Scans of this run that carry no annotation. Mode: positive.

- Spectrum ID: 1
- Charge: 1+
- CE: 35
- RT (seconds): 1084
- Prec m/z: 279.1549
peak_mz  Height
99.984  0.094
162.980  0.038
262.067  1.000
263.127  0.070

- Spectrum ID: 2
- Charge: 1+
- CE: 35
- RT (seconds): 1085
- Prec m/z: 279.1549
peak_mz  Height
100.095  0.100
162.902  0.035
262.184  1.000
263.225  0.073

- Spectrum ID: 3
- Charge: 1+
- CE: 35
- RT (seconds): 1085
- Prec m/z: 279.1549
peak_mz  Height
100.047  0.084
162.900  0.033
262.075  1.000
263.097  0.083

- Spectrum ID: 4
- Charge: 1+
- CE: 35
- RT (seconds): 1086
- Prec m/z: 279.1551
peak_mz  Height
100.005  0.066
162.988  0.037
262.071  1.000
263.090  0.082

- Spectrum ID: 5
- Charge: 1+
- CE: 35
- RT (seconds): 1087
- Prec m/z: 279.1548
peak_mz  Height
100.033  0.061
162.910  0.033
262.066  1.000
263.103  0.086

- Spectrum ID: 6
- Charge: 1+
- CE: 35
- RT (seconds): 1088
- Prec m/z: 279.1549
peak_mz  Height
100.002  0.080
162.956  0.048
262.093  1.000
263.142  0.096

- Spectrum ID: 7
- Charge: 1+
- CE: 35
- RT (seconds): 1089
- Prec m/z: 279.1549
peak_mz  Height
100.007  0.072
162.960  0.040
262.141  1.000
263.117  0.108

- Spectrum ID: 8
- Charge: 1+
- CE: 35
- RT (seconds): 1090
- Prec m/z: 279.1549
peak_mz  Height
100.135  0.045
162.858  0.035
262.046  1.000
263.143  0.073

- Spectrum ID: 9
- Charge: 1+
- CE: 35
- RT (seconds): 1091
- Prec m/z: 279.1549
peak_mz  Height
100.105  0.057
162.922  0.046
260.969  0.135
262.018  1.000
263.092  0.093

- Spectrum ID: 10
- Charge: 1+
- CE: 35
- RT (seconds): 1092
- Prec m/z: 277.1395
peak_mz  Height
145.096  0.032
162.888  0.125
260.037  1.000
261.072  0.096

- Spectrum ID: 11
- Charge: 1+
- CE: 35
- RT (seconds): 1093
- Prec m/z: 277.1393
peak_mz  Height
162.856  0.102
260.046  1.000
261.075  0.079

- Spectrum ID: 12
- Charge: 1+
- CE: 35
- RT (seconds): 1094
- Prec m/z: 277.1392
peak_mz  Height
162.880  0.098
260.018  1.000
261.044  0.079

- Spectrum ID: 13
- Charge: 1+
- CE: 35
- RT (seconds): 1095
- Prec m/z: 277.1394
peak_mz  Height
162.932  0.100
260.009  1.000
261.131  0.074

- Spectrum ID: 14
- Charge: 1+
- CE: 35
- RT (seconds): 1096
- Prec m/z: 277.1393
peak_mz  Height
162.916  0.107
260.016  1.000
261.068  0.082

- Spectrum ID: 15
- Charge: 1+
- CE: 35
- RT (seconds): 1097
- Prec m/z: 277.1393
peak_mz  Height
162.905  0.096
260.045  1.000
261.194  0.077

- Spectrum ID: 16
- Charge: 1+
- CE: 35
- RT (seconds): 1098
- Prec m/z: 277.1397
peak_mz  Height
162.874  0.095
259.991  1.000
261.079  0.074

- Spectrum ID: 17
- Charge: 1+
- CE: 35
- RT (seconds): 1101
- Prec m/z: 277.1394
peak_mz  Height
162.870  0.093
259.999  1.000
261.073  0.078

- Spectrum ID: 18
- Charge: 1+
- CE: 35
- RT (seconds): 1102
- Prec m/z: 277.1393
peak_mz  Height
162.913  0.097
260.065  1.000
261.147  0.091

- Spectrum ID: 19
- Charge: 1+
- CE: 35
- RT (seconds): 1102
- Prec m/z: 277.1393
peak_mz  Height
162.920  0.093
260.072  1.000
261.139  0.071

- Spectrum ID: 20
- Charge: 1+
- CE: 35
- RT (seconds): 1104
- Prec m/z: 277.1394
peak_mz  Height
163.018  0.094
260.016  1.000
261.052  0.092

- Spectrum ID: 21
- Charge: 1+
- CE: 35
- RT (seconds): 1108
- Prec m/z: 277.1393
peak_mz  Height
162.976  0.097
259.981  1.000
261.024  0.080

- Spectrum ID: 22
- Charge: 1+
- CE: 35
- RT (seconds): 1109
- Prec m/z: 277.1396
peak_mz  Height
162.888  0.091
259.991  1.000
261.064  0.085

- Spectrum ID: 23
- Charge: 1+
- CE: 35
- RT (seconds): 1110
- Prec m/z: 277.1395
peak_mz  Height
162.874  0.091
260.012  1.000
261.136  0.081

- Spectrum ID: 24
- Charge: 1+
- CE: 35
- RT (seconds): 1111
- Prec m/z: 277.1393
peak_mz  Height
144.943  0.031
162.952  0.097
259.953  1.000
260.997  0.088

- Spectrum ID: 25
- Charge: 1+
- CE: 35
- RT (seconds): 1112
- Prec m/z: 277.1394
peak_mz  Height
162.948  0.096
260.011  1.000
261.052  0.069

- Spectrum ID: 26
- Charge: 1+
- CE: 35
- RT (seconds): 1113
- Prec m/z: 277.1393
peak_mz  Height
162.902  0.105
260.023  1.000
261.142  0.097

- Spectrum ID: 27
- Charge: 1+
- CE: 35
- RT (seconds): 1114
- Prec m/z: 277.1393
peak_mz  Height
162.938  0.101
259.950  1.000
261.001  0.078

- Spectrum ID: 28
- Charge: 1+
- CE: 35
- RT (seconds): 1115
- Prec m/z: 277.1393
peak_mz  Height
163.036  0.086
260.048  1.000
261.118  0.070

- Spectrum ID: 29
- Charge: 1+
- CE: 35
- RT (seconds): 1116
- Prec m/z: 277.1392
peak_mz  Height
162.936  0.098
260.000  1.000
261.126  0.068

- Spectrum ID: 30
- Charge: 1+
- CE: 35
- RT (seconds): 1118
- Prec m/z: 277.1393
peak_mz  Height
163.022  0.084
259.998  1.000
261.062  0.068

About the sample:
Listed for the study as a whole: Lotus japonicus, blank sample
MS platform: LTQ-FT (Thermo Fisher Scientific)
This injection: ecotype: MG-20; tissue: flower; organism: Lotus japonicus
Data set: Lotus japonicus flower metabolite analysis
